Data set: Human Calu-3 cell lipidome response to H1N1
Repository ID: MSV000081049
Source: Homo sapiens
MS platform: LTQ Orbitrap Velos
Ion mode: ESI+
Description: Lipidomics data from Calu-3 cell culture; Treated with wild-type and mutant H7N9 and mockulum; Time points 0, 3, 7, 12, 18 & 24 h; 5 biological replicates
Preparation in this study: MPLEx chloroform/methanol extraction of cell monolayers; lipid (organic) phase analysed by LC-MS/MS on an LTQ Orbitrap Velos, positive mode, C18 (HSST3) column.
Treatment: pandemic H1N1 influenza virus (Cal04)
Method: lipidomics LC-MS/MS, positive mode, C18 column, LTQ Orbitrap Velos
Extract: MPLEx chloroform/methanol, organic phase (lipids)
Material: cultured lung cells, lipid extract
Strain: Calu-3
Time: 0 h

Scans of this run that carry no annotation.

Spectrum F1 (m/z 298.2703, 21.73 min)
113.0291	47
123.1074	72
125.0369	51
163.2113	46
182.1919	236
196.1640	76
199.1753	55
209.2644	107
210.2119	50
213.1470	54
216.1603	380
219.2062	124
220.2194	318
223.0189	40
227.2475	42
238.1558	47
239.1500	297
241.0675	70
242.0164	273
251.2046	66
252.2671	127
254.1690	56
262.2244	200
263.2522	317
280.3197	999
281.2886	634
282.2093	83
289.1191	112

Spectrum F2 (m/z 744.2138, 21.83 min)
184.0428	139
311.3832	23
482.4278	22
504.3857	29
602.8450	65
603.6638	87
641.2746	106
659.2379	253
684.5331	61
685.4557	35
686.4102	57
700.4500	39
717.2606	999
725.5309	37
726.5609	53
727.4553	78

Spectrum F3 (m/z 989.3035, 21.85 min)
525.1570	279
526.1570	311
527.1484	999

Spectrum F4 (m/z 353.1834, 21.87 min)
83.0830	142
123.1005	23
147.0825	26
156.0678	52
159.0898	326
173.1446	25
185.0832	172
187.1409	49
191.2474	28
193.1944	24
215.1128	999
223.0268	86
227.0757	27
241.0202	55
269.1335	30
271.1590	30
279.0867	216
281.2787	87
283.2941	25
293.2284	83
295.2276	36
297.0938	852
299.3002	25
317.3727	83
323.3390	34
334.3016	37
335.2754	543
336.3554	230

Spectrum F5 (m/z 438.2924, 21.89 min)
155.0083	31
266.2804	999
284.2908	408
364.2563	116
420.2818	190
438.2917	169

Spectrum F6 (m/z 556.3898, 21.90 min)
104.1056	999
184.0705	224
229.1398	32
283.2589	37
556.3889	500

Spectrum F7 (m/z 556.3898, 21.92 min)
184.0606	50
229.0448	410
283.2540	629
338.2505	73
356.7055	56
363.3195	52
371.2868	503
380.1854	50
415.3643	383
439.2403	49
468.4165	61
469.4100	102
471.2326	121
479.3432	71
494.3182	70
496.0152	242
497.1475	148
498.3494	210
511.4503	61
512.3908	62
513.1992	69
520.1771	82
521.3633	136
538.3936	338
539.4833	999
544.3466	72
547.7278	532
548.5122	89

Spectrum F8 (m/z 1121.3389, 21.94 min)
659.1499	999
673.3176	51
915.1245	22
1089.3997	286

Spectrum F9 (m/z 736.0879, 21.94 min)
112.0742	139
124.9987	34
172.0935	56
184.0707	999
185.0743	130
562.8594	20
673.0490	29
676.0591	32

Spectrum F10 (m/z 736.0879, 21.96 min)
172.0824	24
184.1330	181
185.0883	22
439.3397	34
479.2980	30
494.0152	25
505.4456	39
562.5309	30
616.5921	31
637.6191	49
650.0427	31
650.8501	23
661.4802	28
673.1466	96
674.7870	24
676.2668	141
678.5129	24
701.0688	535
702.1036	27
710.6602	31
717.5009	103
718.9299	999
719.7134	74
723.9812	21

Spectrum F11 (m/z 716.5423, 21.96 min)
97.0999	79
111.1156	36
117.0895	129
131.0685	64
133.0842	999
135.0789	38
177.1096	179
184.0706	362
191.1403	106
192.1437	68
330.9556	36

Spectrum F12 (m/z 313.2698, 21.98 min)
91.0531	261
95.0844	363
101.0583	134
105.0322	562
109.0998	207
111.0425	286
123.1149	101
128.8255	49
129.0529	282
149.0220	80
159.0782	70
183.0986	249
185.1301	50
193.0983	468
196.9836	55
201.1122	58
209.0911	99
211.2008	86
217.0965	74
255.2841	64
257.2433	122
268.2589	109
313.2708	999

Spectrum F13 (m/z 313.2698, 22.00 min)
85.0567	999
91.0777	122
105.1110	36
129.0609	66
148.9254	70
169.1777	35
181.0885	30
183.0862	153
184.8781	47
193.2255	71
201.2098	82
205.0620	296
211.2220	368
235.2164	35
239.0709	79
253.1908	139
257.2506	70
267.2788	75
270.2170	47
271.3060	90
277.1398	44
281.2715	49
283.1673	154
283.9222	44
285.2553	28
295.2843	527
296.2406	48
305.0962	65

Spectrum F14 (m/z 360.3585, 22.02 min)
91.0532	15
119.0841	717
136.1103	22
240.2652	215
242.2807	33
360.3578	999

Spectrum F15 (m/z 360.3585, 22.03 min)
119.0298	527
240.1862	999
242.1746	216

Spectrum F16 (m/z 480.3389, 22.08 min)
104.0509	547
125.0407	46
148.0750	43
181.0811	327
184.0413	143
195.1656	41
199.1248	37
240.1074	602
260.0388	34
273.0164	999
274.0565	453
287.1925	94
339.2826	259
349.1631	37
354.1617	49
357.0825	50
370.1913	83
417.2142	43
419.3246	49
420.1904	88
421.2107	91
422.5145	49
423.2471	112
429.3120	49
435.3643	70
462.2998	772
463.3010	140
471.8819	62

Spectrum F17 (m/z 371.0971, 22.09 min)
116.9665	419
118.9821	24
149.0427	61
184.8534	26
192.8951	21
195.0332	810
266.9953	190
268.9462	63
268.9741	59
281.0470	95
285.0057	999
299.0573	103
355.0648	114

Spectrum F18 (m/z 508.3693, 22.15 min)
104.1018	999
125.0057	34
184.0222	80
199.1213	54
307.1337	42
339.0581	31
367.2545	754
421.2449	608
423.1729	48
431.3802	67
445.3150	38
447.6594	58
448.3157	66
449.2325	212
450.9714	60
451.9866	40
453.2429	58
462.5606	32
463.4100	52
464.6845	60
472.4846	41
479.3319	43
489.3991	51
490.3742	575
491.2490	175
492.0525	85
497.1218	38
499.4861	52

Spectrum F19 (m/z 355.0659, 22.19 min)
103.0963	24
175.1212	27
255.1151	21
266.9467	999
267.9675	21
268.9242	24
285.0349	66
294.8738	24
336.2846	57
337.2075	71
339.0918	83
355.0663	207

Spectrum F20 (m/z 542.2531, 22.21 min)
95.0481	197
95.0845	63
97.1000	999
107.0481	64
109.0997	57
111.1155	711
123.1151	42
125.1308	204
133.0850	29
139.1464	56
151.1455	28
153.1612	29
167.9768	29
177.0058	258
185.1145	316
187.0015	60
201.1096	31
207.2082	30
209.2212	35
215.1246	225
271.0486	21
283.2593	636
297.2728	40
421.2044	47
429.0818	90
463.1257	40
482.2495	27
490.5214	22

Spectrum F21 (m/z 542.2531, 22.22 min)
125.0892	33
139.0399	43
153.0574	31
209.1374	487
255.0565	29
269.1252	48
283.1799	108
297.0901	116
303.2288	32
311.0886	109
325.2757	21
365.9528	27
367.1804	999
461.3775	20
482.2865	31
484.4192	25
507.3299	30
523.7559	33
524.5901	146
525.2349	663
525.9868	33

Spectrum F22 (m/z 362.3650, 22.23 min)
119.0840	206
120.0873	210
121.0906	46
240.2649	24
241.2686	69
242.2715	45
243.2838	10
244.2879	7
362.3643	999

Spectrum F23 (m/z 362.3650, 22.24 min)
91.0905	50
118.0714	64
119.0690	599
120.0971	706
121.0621	133
233.2088	30
240.2719	339
241.2217	999
242.2304	962
244.2437	215
302.0225	58
307.1277	45
326.2335	55
344.2735	206
345.2024	85

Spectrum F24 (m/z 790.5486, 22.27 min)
506.0349	25
528.3268	22
591.3895	63
605.5872	999
606.5149	34
727.3655	23
730.7894	50
731.6283	44
747.4955	42
772.3776	43
773.4828	108

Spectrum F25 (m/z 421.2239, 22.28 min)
266.2805	406
267.2839	158
309.0997	119
365.1617	999

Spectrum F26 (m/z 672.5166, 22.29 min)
97.0999	58
111.1157	44
117.0895	105
131.0685	43
133.0842	999
175.0944	25
177.1096	259
221.1355	39
285.2745	25
489.3503	38

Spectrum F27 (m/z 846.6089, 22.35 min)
233.1001	30
483.3410	61
561.1394	27
564.2537	33
566.3486	51
580.2435	28
582.3676	40
603.6222	52
605.6412	63
640.1807	56
654.9854	26
659.6402	31
660.4521	33
661.7542	999
662.7811	63
684.3368	81
693.3348	29
704.5381	27
722.3999	26
748.7094	60
759.6362	91
761.4688	84
786.4442	40
812.0679	42
814.5815	26
816.4323	35
828.6161	166
829.7845	75

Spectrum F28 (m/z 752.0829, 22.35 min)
104.1058	38
111.0422	37
115.0739	531
125.0583	34
133.0829	34
143.0682	999
147.0700	20
149.0748	21
158.9503	21
164.0047	28
171.0632	227
184.0708	115
196.1349	20
265.2188	24
461.1394	27
480.8639	21
485.0968	24
526.1334	21
562.2366	28
624.3382	23
639.2289	31
647.0406	73
653.4911	55
663.3872	28

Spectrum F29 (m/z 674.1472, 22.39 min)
100.0744	136
100.1108	62
128.0688	999
133.0841	67
182.1513	79
210.1458	979
547.0478	174
575.0420	28
595.3974	22
674.1477	38

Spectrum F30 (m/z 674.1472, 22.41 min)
210.0984	999
330.3626	22
459.3556	23
460.3772	30
504.3265	26
575.1830	24
589.3470	30
595.4911	54
596.4478	46
656.4606	855
657.5247	201

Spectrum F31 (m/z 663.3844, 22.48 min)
183.9619	65
295.8393	40
501.3997	999
502.3670	126
515.4064	46
517.3328	46
551.4401	108
569.2545	52
578.3948	65
605.4105	161
607.4064	692
619.2075	85
627.0518	40
641.8534	36
645.4363	159

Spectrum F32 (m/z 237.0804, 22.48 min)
116.9666	999
134.9769	102
152.9872	31
195.0335	699
237.0776	146

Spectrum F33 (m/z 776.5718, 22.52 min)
184.1233	221
284.2155	65
325.2726	64
385.3315	57
390.8325	65
392.7432	45
423.2260	63
461.0691	50
485.3414	84
492.0269	73
562.5406	73
590.4705	112
591.6570	999
593.3861	57
636.0389	116
660.7208	63
678.6177	49
688.4904	55
691.3583	43
716.4958	123
718.5800	94
722.5594	51
734.6094	51
740.3761	49
741.6968	51
749.7965	67
758.2312	463
759.5206	335

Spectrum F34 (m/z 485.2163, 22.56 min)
104.1058	79
105.1089	25
117.0086	22
135.1152	27
151.0499	48
159.0782	41
193.0386	28
213.1606	42
215.1399	115
223.0487	239
241.0591	29
241.1915	45
243.1709	32
271.2019	218
279.1107	313
297.1211	82
335.1728	144
361.0920	34
373.0916	124
417.1529	30
429.1531	999
485.2182	452

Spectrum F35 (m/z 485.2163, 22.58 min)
215.0612	36
241.1627	123
271.1541	127
279.1199	31
335.1431	115
373.1765	48
429.1386	999
467.3405	27

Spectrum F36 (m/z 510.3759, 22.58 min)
104.1058	999
105.1090	351
106.1095	43
124.9983	30
184.0708	260
185.0743	48
186.0751	29
338.3009	36
510.3765	907

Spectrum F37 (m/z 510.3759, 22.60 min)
104.0404	150
105.0989	202
106.1313	71
184.0061	285
323.3178	43
338.3364	449
351.2655	44
356.3141	116
366.7626	58
371.1011	40
423.4443	109
424.9897	119
449.2320	58
450.2343	98
451.1869	89
452.2726	147
454.1293	75
455.1636	91
461.2992	108
465.3712	100
474.2066	67
475.3146	95
492.3059	999
493.3469	334
498.7010	41
501.7325	132
502.3541	41
504.4741	101

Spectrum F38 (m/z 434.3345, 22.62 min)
98.9830	74
124.9982	235
184.0708	248
208.9504	5
210.9477	7
223.9745	6
244.9940	12
245.9982	5
378.0889	10
434.3336	999

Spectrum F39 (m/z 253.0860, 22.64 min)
95.0843	261
97.1001	72
98.9829	93
105.0320	57
108.9252	976
109.0998	226
111.1151	60
116.9666	747
123.1152	133
125.0942	59
126.9357	121
132.9613	349
133.0618	59
139.1096	62
150.9535	190
151.1446	61
159.1153	65
168.9818	999
193.0002	182
195.0337	371
197.1152	81
211.0289	90
211.9078	63
217.1926	65
229.9205	534
235.1634	88
235.1992	70
239.9157	146

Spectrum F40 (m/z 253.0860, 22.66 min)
59.0873	230
111.1074	24
139.1549	45
151.1626	83
153.0898	35
159.1312	24
161.1904	22
163.0846	24
167.1472	39
168.9666	44
175.0555	76
177.0241	59
179.2330	20
193.0991	357
194.9799	734
195.9983	45
197.2375	97
207.1635	53
210.9716	681
217.2341	208
225.1939	62
235.2087	999
236.1180	76

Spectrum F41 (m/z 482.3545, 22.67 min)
104.1058	999
124.9982	31
184.0708	170
482.3535	414

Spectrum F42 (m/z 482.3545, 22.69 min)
104.1236	999
167.9784	25
184.0645	30
283.2718	27
421.2660	170
423.3878	41
437.2979	22
439.4145	54
464.2643	117
465.3369	302
473.7173	30

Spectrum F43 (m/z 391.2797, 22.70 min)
71.0619	43
113.0292	240
148.9805	758
166.9421	208
251.1021	33
261.0354	252
279.1111	999
333.2889	20
373.3369	95

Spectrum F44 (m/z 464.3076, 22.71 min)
155.0084	45
292.2960	999
310.3063	495
390.2720	134
446.2971	235
464.3064	238

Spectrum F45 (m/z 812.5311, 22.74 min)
207.9266	770
208.9806	29
454.2754	69
473.1518	24
526.4266	20
528.4124	35
552.6472	25
605.6768	999
626.9474	37
627.6431	624
645.6416	81
714.7101	291
725.5597	846
726.3070	35
750.4161	24
752.6488	40
753.7203	82
756.5791	28
766.5691	21
793.6121	22
794.7633	75
795.4822	23
803.2186	28

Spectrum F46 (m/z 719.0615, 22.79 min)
99.0428	179
99.0791	89
109.0634	301
127.0736	818
155.0680	123
173.0785	58
184.0706	999
185.0739	21
617.0302	103
673.0547	744

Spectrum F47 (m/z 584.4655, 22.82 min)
97.1000	51
111.1154	39
117.0895	83
131.0684	24
133.0842	999
177.1097	258
219.1712	193
220.1746	129
221.1349	31
371.2242	25

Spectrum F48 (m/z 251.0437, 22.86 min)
71.0067	25
99.0523	29
117.1490	37
135.1353	78
137.1363	50
149.1787	63
151.1255	67
153.0602	38
163.1803	50
165.2075	25
175.0371	321
181.2065	22
187.1540	43
191.1909	48
193.1203	67
207.1634	49
209.1392	76
215.1643	161
219.0947	46
223.1882	50
224.1188	21
232.0495	32
233.1850	999
234.1829	49

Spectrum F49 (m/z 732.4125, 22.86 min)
135.0787	151
149.0941	83
163.1461	54
165.0888	87
181.1198	78
184.0708	600
191.1403	999
223.1298	225
542.2773	26
620.2880	25
676.3493	37
732.4101	24

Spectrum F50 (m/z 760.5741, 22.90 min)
184.0057	999
215.1880	26
229.1724	25
281.1227	52
283.1348	55
329.2465	38
335.1625	35
356.7446	22
429.3520	29
443.2821	58
459.1599	27
503.1007	31
504.3229	37
505.1190	91
506.1700	50
521.3240	23
522.3798	22
530.3551	27
543.3539	44
547.3761	42
575.5978	154
606.7062	62
666.8518	26
675.5396	41
729.4410	21
742.5135	68
743.5973	290
752.0964	21

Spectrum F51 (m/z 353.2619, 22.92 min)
109.1354	33
139.0774	36
151.1819	48
175.1943	31
215.1142	29
223.1790	37
227.1982	55
233.2939	39
235.2174	25
239.0186	45
249.0476	30
255.1821	25
263.2243	42
265.0949	32
281.1086	47
284.7151	23
293.1627	278
294.0889	24
295.2175	56
307.2689	63
308.2625	24
310.0274	40
311.1017	53
317.3663	145
318.3878	33
321.1918	32
335.2692	999
336.2931	639
